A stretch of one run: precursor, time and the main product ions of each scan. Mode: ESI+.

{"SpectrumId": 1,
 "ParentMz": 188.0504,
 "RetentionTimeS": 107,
 "mzs": [84.929, 115.027, 116.023, 117.030, 117.983, 118.038, 128.961, 140.031, 141.026, 142.041, 143.040, 144.058, 146.036, 155.037, 157.054, 159.032, 170.039, 171.038],
 "intensities": [120, 662, 208, 54, 58, 181, 52, 128, 70, 588, 60, 98, 95, 59, 56, 67, 999, 54]}

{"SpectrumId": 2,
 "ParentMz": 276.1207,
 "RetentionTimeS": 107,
 "mzs": [91.023, 109.037, 110.046, 115.027, 118.039, 121.038, 129.037, 130.040, 132.057, 142.044, 144.056, 146.036, 147.040, 149.036, 154.040, 156.061, 158.069, 159.070, 170.039, 171.070, 180.052, 182.038, 185.086, 188.051, 189.053, 230.094, 234.129, 276.118],
 "intensities": [45, 36, 50, 47, 165, 91, 34, 103, 144, 53, 429, 612, 71, 160, 49, 43, 66, 117, 112, 73, 42, 40, 40, 999, 101, 34, 37, 37]}

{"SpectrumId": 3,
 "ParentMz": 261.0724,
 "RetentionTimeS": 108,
 "mzs": [115.028, 142.040, 145.052, 146.037, 160.055, 170.038, 171.042, 188.050],
 "intensities": [50, 199, 66, 36, 36, 999, 87, 253]}

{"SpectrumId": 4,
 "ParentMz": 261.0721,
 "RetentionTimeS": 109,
 "mzs": [115.028, 130.040, 142.042, 144.056, 145.051, 146.034, 170.038, 171.042, 188.051, 189.054],
 "intensities": [56, 48, 174, 32, 83, 30, 999, 100, 331, 36]}

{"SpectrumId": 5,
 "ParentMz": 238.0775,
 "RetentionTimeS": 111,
 "mzs": [105.041, 110.007, 115.027, 134.009, 135.006, 136.029, 153.017, 161.024, 173.024, 178.052, 179.032, 179.053, 192.066],
 "intensities": [36, 72, 30, 32, 159, 41, 95, 114, 31, 999, 66, 79, 35]}

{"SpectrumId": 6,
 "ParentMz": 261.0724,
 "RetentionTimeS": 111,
 "mzs": [70.033, 115.027, 118.038, 132.053, 142.040, 145.050, 146.036, 160.053, 170.038, 171.042, 188.050, 201.081],
 "intensities": [46, 45, 62, 55, 202, 86, 72, 33, 999, 82, 341, 36]}

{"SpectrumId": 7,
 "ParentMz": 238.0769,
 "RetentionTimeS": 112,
 "mzs": [110.007, 120.054, 135.004, 136.028, 153.018, 161.023, 178.051, 179.037, 179.053],
 "intensities": [39, 39, 220, 34, 104, 142, 999, 83, 62]}

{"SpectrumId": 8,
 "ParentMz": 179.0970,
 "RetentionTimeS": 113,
 "mzs": [70.031, 79.028, 84.930, 96.053, 98.947, 106.014, 106.038, 110.032, 110.067, 111.035, 118.037, 120.055, 122.069, 123.064, 124.051, 134.071, 135.005, 136.051, 137.047, 149.083, 150.068, 151.062, 151.100, 152.106, 161.021, 161.084, 162.068, 179.097],
 "intensities": [102, 22, 22, 24, 22, 23, 42, 531, 22, 41, 24, 80, 45, 98, 28, 126, 45, 185, 25, 71, 59, 350, 421, 25, 29, 57, 37, 999]}

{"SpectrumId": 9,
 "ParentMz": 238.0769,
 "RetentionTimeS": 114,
 "mzs": [110.007, 130.976, 135.005, 136.026, 146.036, 153.019, 161.022, 162.025, 178.051, 179.037, 179.052, 193.052],
 "intensities": [88, 30, 185, 89, 61, 68, 208, 43, 999, 86, 105, 96]}

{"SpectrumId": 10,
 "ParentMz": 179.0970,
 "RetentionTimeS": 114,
 "mzs": [70.032, 80.018, 82.034, 97.055, 98.947, 106.037, 108.054, 110.033, 120.055, 122.070, 123.028, 123.065, 124.051, 133.054, 134.072, 135.005, 135.066, 136.050, 136.078, 149.084, 150.065, 151.062, 151.099, 152.070, 161.025, 161.088, 162.071, 179.097],
 "intensities": [91, 35, 31, 29, 57, 37, 26, 565, 120, 50, 44, 121, 61, 27, 134, 58, 43, 219, 29, 66, 32, 342, 448, 36, 53, 33, 68, 999]}

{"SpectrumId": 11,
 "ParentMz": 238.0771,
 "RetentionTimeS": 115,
 "mzs": [108.026, 110.009, 134.009, 134.071, 135.007, 136.028, 136.052, 144.057, 149.045, 153.017, 161.023, 162.023, 174.060, 178.051, 179.035, 179.054, 181.004, 199.010, 206.045],
 "intensities": [39, 95, 61, 32, 195, 32, 31, 70, 32, 53, 166, 32, 31, 999, 81, 68, 34, 53, 35]}

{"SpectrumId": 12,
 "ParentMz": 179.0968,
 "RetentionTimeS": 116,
 "mzs": [67.010, 70.033, 82.033, 91.025, 103.025, 106.037, 110.033, 111.033, 118.899, 120.019, 120.055, 123.067, 132.020, 135.072, 136.051, 149.080, 150.070, 151.061, 151.100, 153.017, 160.080, 161.027, 161.082, 179.097],
 "intensities": [61, 122, 63, 67, 51, 45, 360, 53, 43, 46, 84, 124, 41, 51, 146, 98, 108, 275, 371, 50, 53, 42, 111, 999]}

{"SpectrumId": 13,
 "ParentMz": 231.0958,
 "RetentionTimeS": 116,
 "mzs": [79.023, 115.027, 116.043, 117.031, 118.040, 120.054, 124.050, 130.039, 143.049, 144.055, 146.036, 154.044, 155.048, 156.057, 157.064, 158.073, 159.077, 168.058, 169.064, 172.053, 179.008, 185.087, 187.103, 188.050, 190.009, 191.019, 196.053, 214.069],
 "intensities": [46, 54, 42, 59, 56, 48, 45, 176, 450, 67, 126, 101, 79, 114, 158, 999, 104, 417, 79, 47, 59, 65, 45, 87, 48, 46, 44, 88]}

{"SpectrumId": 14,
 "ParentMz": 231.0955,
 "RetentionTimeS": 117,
 "mzs": [70.032, 86.064, 117.030, 118.039, 125.051, 129.044, 130.040, 142.039, 143.049, 144.057, 146.036, 152.046, 154.040, 156.057, 157.067, 158.073, 159.077, 162.002, 167.050, 168.058, 169.062, 170.075, 185.051, 188.051, 196.053],
 "intensities": [34, 34, 86, 39, 30, 31, 113, 41, 324, 100, 78, 35, 170, 95, 101, 999, 75, 33, 35, 292, 34, 67, 39, 53, 37]}

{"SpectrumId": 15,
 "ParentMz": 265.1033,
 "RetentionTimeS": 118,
 "mzs": [91.024, 103.027, 110.044, 116.043, 120.054, 121.058, 130.041, 132.021, 132.055, 136.037, 147.031, 150.032, 156.061, 158.062, 164.046, 165.044, 171.071, 172.078, 173.084, 174.093, 186.059, 201.084, 202.084, 219.095, 220.097, 247.090, 248.113, 265.106],
 "intensities": [83, 83, 62, 115, 269, 55, 40, 48, 41, 64, 58, 116, 66, 71, 45, 63, 42, 104, 221, 50, 271, 999, 90, 657, 69, 107, 84, 227]}

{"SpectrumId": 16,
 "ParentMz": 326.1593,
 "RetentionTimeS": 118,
 "mzs": [110.044, 190.065, 253.140, 262.141, 265.142, 267.119, 280.152, 281.155, 282.159, 290.089, 326.159],
 "intensities": [143, 186, 47, 96, 51, 48, 999, 152, 41, 41, 149]}

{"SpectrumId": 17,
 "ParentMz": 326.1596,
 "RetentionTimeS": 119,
 "mzs": [110.044, 190.065, 191.068, 209.075, 229.137, 253.140, 262.142, 265.144, 267.117, 280.151, 281.155, 326.159],
 "intensities": [133, 219, 33, 32, 38, 47, 50, 64, 70, 999, 108, 165]}

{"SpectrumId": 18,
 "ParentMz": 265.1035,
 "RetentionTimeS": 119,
 "mzs": [70.031, 96.052, 98.947, 103.026, 108.016, 110.044, 116.044, 120.054, 132.017, 136.036, 150.031, 158.061, 165.046, 171.068, 172.078, 173.084, 174.091, 183.069, 186.060, 187.059, 201.083, 202.088, 205.079, 219.095, 220.096, 247.093, 248.112, 265.102],
 "intensities": [46, 49, 65, 59, 43, 60, 106, 444, 82, 68, 112, 95, 45, 64, 184, 246, 44, 44, 184, 63, 999, 105, 44, 620, 87, 104, 146, 274]}

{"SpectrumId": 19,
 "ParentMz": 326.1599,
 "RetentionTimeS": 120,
 "mzs": [95.031, 110.044, 110.069, 190.066, 229.138, 253.139, 262.138, 265.141, 267.119, 280.152, 281.154, 282.158, 326.159],
 "intensities": [44, 143, 43, 126, 34, 75, 75, 58, 39, 999, 143, 30, 134]}

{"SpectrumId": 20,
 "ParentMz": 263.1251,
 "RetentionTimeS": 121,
 "mzs": [70.033, 88.046, 91.024, 93.040, 103.025, 108.018, 116.043, 120.054, 121.056, 130.038, 132.018, 132.056, 144.056, 146.070, 150.031, 156.054, 165.047, 170.037, 172.078, 173.086, 184.053, 185.050, 186.059, 201.083, 202.085, 219.095, 220.097, 247.091],
 "intensities": [62, 75, 117, 48, 52, 68, 201, 999, 54, 93, 68, 68, 47, 47, 131, 65, 65, 79, 77, 209, 60, 59, 240, 865, 49, 704, 46, 105]}

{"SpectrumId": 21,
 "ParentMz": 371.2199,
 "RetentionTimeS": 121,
 "mzs": [70.034, 84.050, 86.066, 116.041, 117.042, 127.061, 128.045, 129.041, 129.078, 132.057, 138.037, 155.059, 156.059, 169.111, 178.051, 178.116, 179.055, 194.104, 197.107, 207.063, 226.138, 229.136, 238.079, 239.075, 240.123, 247.113, 353.167, 369.208],
 "intensities": [176, 111, 135, 57, 61, 709, 67, 72, 261, 65, 61, 999, 68, 115, 547, 69, 58, 58, 181, 60, 89, 76, 216, 89, 65, 57, 100, 77]}

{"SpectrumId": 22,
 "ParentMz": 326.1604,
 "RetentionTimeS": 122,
 "mzs": [70.032, 110.043, 110.069, 190.067, 229.137, 253.139, 262.139, 265.137, 280.152, 281.152, 326.160],
 "intensities": [42, 129, 53, 80, 46, 52, 117, 43, 999, 143, 190]}

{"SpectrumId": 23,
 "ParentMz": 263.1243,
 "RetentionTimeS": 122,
 "mzs": [70.032, 88.046, 91.024, 98.031, 103.025, 116.043, 120.054, 121.059, 122.070, 132.018, 132.053, 146.035, 159.071, 160.053, 170.040, 172.085, 173.088, 184.055, 186.058, 201.083, 219.095, 248.111],
 "intensities": [101, 153, 58, 57, 139, 180, 999, 67, 31, 30, 40, 33, 37, 33, 40, 33, 96, 30, 88, 356, 279, 42]}

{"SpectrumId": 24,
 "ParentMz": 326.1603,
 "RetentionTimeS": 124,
 "mzs": [110.043, 183.127, 209.072, 229.138, 236.160, 253.136, 262.142, 265.139, 280.152, 281.153, 282.167, 326.160],
 "intensities": [135, 34, 51, 83, 35, 41, 141, 49, 999, 142, 32, 119]}

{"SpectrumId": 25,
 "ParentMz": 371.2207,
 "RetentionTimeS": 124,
 "mzs": [70.034, 84.051, 86.066, 110.044, 116.044, 117.041, 120.054, 127.062, 128.045, 129.077, 130.042, 132.053, 132.077, 146.036, 155.058, 156.057, 167.102, 169.114, 170.036, 178.053, 189.073, 192.055, 213.106, 225.090, 238.078, 265.084, 267.119, 309.144],
 "intensities": [188, 66, 98, 147, 107, 100, 101, 740, 115, 257, 121, 62, 87, 88, 999, 148, 81, 185, 66, 151, 64, 76, 131, 64, 83, 81, 73, 74]}

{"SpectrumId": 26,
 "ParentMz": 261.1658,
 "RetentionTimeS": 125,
 "mzs": [70.033, 88.046, 98.031, 100.083, 103.026, 116.044, 120.054, 121.058, 170.076, 197.147, 243.152, 259.110, 261.166],
 "intensities": [214, 787, 94, 54, 129, 256, 999, 44, 39, 41, 64, 33, 58]}

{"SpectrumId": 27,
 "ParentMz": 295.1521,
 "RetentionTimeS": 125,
 "mzs": [91.025, 110.044, 119.023, 136.050, 137.054, 203.062],
 "intensities": [113, 32, 179, 999, 73, 100]}

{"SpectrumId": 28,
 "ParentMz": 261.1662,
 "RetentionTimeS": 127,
 "mzs": [70.033, 72.049, 88.046, 98.031, 103.026, 110.046, 116.043, 120.054, 130.038, 144.057, 154.100, 197.144, 200.106, 259.116, 261.162],
 "intensities": [254, 32, 697, 73, 174, 34, 197, 999, 32, 38, 54, 37, 39, 68, 32]}

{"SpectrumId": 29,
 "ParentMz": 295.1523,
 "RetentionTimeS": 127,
 "mzs": [91.024, 119.023, 136.051, 137.055, 203.063],
 "intensities": [115, 214, 999, 84, 48]}

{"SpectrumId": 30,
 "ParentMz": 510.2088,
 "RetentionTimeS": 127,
 "mzs": [84.014, 99.026, 120.053, 127.023, 130.025, 131.025, 145.036, 146.041, 153.043, 159.053, 159.983, 169.103, 177.012, 177.997, 181.040, 195.023, 199.053, 200.055, 211.051, 217.066, 231.028, 243.028, 256.077, 274.089, 278.126, 288.050, 306.061, 381.161],
 "intensities": [43, 151, 38, 95, 273, 52, 999, 36, 80, 58, 49, 43, 413, 106, 121, 153, 450, 46, 42, 39, 44, 42, 150, 185, 126, 65, 64, 67]}

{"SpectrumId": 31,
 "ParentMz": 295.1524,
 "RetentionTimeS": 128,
 "mzs": [91.024, 119.023, 136.051, 137.054],
 "intensities": [195, 190, 999, 74]}

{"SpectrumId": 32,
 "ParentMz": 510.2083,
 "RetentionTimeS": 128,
 "mzs": [99.027, 127.024, 130.024, 131.024, 145.036, 146.040, 153.041, 177.012, 177.996, 181.039, 195.023, 199.051, 200.056, 211.052, 217.071, 231.027, 239.049, 256.076, 257.064, 274.089, 278.130, 288.053, 306.063, 351.169, 381.157, 510.209],
 "intensities": [190, 93, 390, 41, 999, 92, 106, 447, 107, 94, 146, 372, 49, 49, 36, 58, 37, 182, 38, 198, 70, 51, 118, 43, 71, 32]}

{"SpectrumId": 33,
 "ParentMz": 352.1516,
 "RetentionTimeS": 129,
 "mzs": [116.043, 120.054, 136.037, 137.038, 148.038, 185.063, 202.089, 220.102, 221.106],
 "intensities": [35, 51, 924, 66, 235, 65, 327, 999, 66]}

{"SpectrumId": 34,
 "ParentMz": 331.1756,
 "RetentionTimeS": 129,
 "mzs": [70.034, 86.066, 98.029, 110.044, 116.043, 140.011, 143.093, 156.056, 158.022, 162.079, 165.077, 167.069, 169.054, 171.092, 187.123, 188.050, 195.069, 197.111, 211.102, 235.103, 239.096, 253.113, 265.137, 274.116, 292.124, 296.147, 318.144, 329.159],
 "intensities": [422, 335, 139, 999, 257, 141, 156, 136, 158, 141, 142, 153, 122, 174, 341, 251, 115, 112, 129, 253, 190, 245, 123, 167, 130, 118, 263, 345]}

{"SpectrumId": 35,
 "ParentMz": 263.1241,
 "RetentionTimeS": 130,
 "mzs": [70.032, 72.048, 103.025, 116.044, 120.054, 121.057],
 "intensities": [78, 36, 128, 255, 999, 55]}

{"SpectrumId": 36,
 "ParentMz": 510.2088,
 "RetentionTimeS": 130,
 "mzs": [91.988, 99.026, 110.042, 116.043, 127.026, 129.076, 130.024, 145.037, 146.038, 153.043, 155.060, 177.012, 177.996, 179.006, 181.039, 192.067, 195.023, 199.052, 211.053, 256.078, 274.088, 278.127, 279.129, 288.051, 306.064, 351.164, 381.161, 510.216],
 "intensities": [43, 221, 67, 57, 62, 59, 412, 999, 98, 137, 51, 328, 77, 44, 133, 175, 68, 340, 48, 135, 155, 69, 46, 95, 96, 127, 97, 57]}

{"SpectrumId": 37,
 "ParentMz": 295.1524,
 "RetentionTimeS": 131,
 "mzs": [70.031, 84.051, 86.067, 91.024, 110.044, 119.023, 120.055, 129.077, 136.050, 137.053, 166.035, 183.128, 190.103, 253.075],
 "intensities": [64, 35, 58, 203, 258, 206, 46, 43, 999, 66, 38, 34, 43, 32]}

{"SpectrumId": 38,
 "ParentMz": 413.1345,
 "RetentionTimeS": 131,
 "mzs": [120.039, 136.037, 137.039, 162.019, 163.021, 281.085],
 "intensities": [43, 999, 77, 655, 61, 269]}

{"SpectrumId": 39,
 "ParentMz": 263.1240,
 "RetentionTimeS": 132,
 "mzs": [70.032, 103.026, 116.043, 120.054, 121.058],
 "intensities": [55, 101, 257, 999, 54]}

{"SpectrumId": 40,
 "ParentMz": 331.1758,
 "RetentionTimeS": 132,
 "mzs": [70.034, 86.067, 98.031, 110.044, 116.043, 120.055, 126.030, 144.042, 156.053, 170.041, 171.092, 187.084, 188.051, 195.068, 205.085, 211.099, 217.099, 221.086, 222.070, 235.102, 239.099, 249.084, 253.113, 292.127, 296.145, 298.138, 318.144, 331.177],
 "intensities": [243, 236, 145, 999, 269, 97, 135, 144, 206, 84, 130, 84, 261, 86, 84, 125, 85, 101, 92, 355, 167, 145, 210, 102, 86, 158, 262, 85]}

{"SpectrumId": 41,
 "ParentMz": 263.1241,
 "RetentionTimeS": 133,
 "mzs": [70.032, 84.998, 103.026, 116.044, 120.054, 121.058],
 "intensities": [78, 56, 130, 249, 999, 65]}

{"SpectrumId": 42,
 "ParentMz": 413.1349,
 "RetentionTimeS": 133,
 "mzs": [86.067, 110.043, 116.043, 119.010, 136.037, 137.039, 143.093, 162.019, 163.021, 224.145, 230.122, 281.085, 282.089],
 "intensities": [32, 53, 30, 33, 999, 65, 56, 708, 61, 33, 45, 239, 48]}

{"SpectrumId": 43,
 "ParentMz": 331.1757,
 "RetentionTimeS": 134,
 "mzs": [70.033, 86.067, 98.032, 110.043, 116.043, 120.054, 126.029, 129.078, 138.041, 144.042, 156.053, 167.069, 171.090, 172.092, 187.089, 187.123, 188.050, 195.068, 195.088, 223.064, 229.137, 235.101, 239.096, 253.114, 257.110, 292.125, 318.144, 320.123],
 "intensities": [336, 313, 301, 999, 284, 215, 640, 116, 151, 498, 197, 124, 227, 144, 147, 112, 296, 120, 117, 173, 224, 400, 250, 380, 112, 137, 250, 139]}

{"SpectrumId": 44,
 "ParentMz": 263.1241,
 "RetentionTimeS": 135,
 "mzs": [70.033, 103.026, 116.044, 120.054, 121.057],
 "intensities": [64, 111, 256, 999, 68]}

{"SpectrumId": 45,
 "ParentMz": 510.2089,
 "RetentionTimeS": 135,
 "mzs": [84.014, 99.026, 127.025, 130.025, 131.021, 145.036, 146.040, 153.042, 177.011, 177.996, 181.042, 192.067, 195.024, 199.053, 200.056, 201.072, 211.053, 217.068, 249.037, 256.078, 261.131, 274.090, 278.129, 288.050, 306.062, 351.165, 381.161, 510.210],
 "intensities": [41, 168, 88, 296, 49, 999, 78, 94, 360, 105, 78, 191, 126, 314, 32, 34, 49, 43, 33, 110, 35, 177, 78, 36, 52, 154, 75, 40]}

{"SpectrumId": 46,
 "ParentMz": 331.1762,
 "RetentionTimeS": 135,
 "mzs": [70.033, 86.067, 98.031, 110.043, 116.044, 120.054, 126.028, 129.077, 130.023, 136.052, 144.042, 156.053, 162.053, 170.036, 171.090, 183.129, 187.088, 188.051, 205.083, 229.137, 235.101, 239.099, 252.144, 253.113, 267.093, 292.130, 308.159, 318.142],
 "intensities": [308, 298, 214, 999, 264, 694, 642, 160, 126, 131, 726, 226, 171, 153, 323, 122, 139, 329, 119, 187, 247, 138, 341, 254, 144, 171, 159, 221]}

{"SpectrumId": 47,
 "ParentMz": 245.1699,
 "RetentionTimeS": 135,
 "mzs": [70.034, 84.013, 84.051, 86.066, 99.017, 105.041, 109.072, 129.039, 129.078, 130.061, 132.076, 136.036, 137.077, 139.983, 154.047, 169.061, 169.971, 170.070, 180.116, 183.090, 184.070, 187.979, 188.081, 197.108, 215.060, 215.084, 227.093, 243.092],
 "intensities": [67, 171, 159, 999, 49, 78, 51, 65, 118, 51, 94, 101, 48, 48, 47, 47, 47, 70, 51, 54, 60, 66, 53, 69, 81, 73, 51, 95]}

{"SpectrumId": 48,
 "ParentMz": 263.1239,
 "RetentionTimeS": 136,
 "mzs": [70.033, 103.026, 116.044, 120.054, 121.058],
 "intensities": [55, 123, 270, 999, 86]}

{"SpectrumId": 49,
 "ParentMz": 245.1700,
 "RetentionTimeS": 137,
 "mzs": [70.034, 77.008, 84.014, 84.051, 85.018, 86.066, 95.056, 105.043, 110.046, 119.023, 128.044, 129.042, 129.078, 130.041, 131.060, 158.061, 159.065, 170.035, 170.075, 197.085, 197.109, 215.064],
 "intensities": [33, 45, 252, 102, 34, 999, 45, 95, 34, 34, 31, 47, 36, 38, 32, 32, 39, 35, 58, 52, 58, 34]}

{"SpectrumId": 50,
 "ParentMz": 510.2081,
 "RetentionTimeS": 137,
 "mzs": [99.027, 116.044, 127.025, 129.077, 130.024, 132.041, 145.037, 146.039, 153.043, 169.112, 174.054, 177.012, 177.995, 181.040, 192.066, 195.024, 199.051, 213.107, 243.120, 256.079, 257.082, 261.130, 274.089, 278.124, 288.051, 306.065, 351.164, 510.211],
 "intensities": [179, 53, 73, 74, 416, 71, 999, 62, 57, 61, 110, 393, 103, 88, 517, 83, 294, 77, 53, 89, 65, 103, 156, 63, 64, 73, 471, 78]}

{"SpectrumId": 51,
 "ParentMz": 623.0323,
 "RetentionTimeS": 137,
 "mzs": [289.928, 331.941, 351.950, 393.963, 413.968, 415.966, 455.983, 457.976, 475.989, 477.985, 540.004, 541.004, 558.015, 623.031],
 "intensities": [52, 89, 61, 193, 129, 99, 157, 52, 144, 396, 817, 77, 244, 999]}

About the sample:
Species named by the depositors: Several mushrooms species
Instrument: impact HD
Extract: methanol
Material: mushroom fruiting body tissue
Setting: wild collected, mushroom festival, rural
Title: Mount Pisgah Mushrooms 2019 Samples
MassIVE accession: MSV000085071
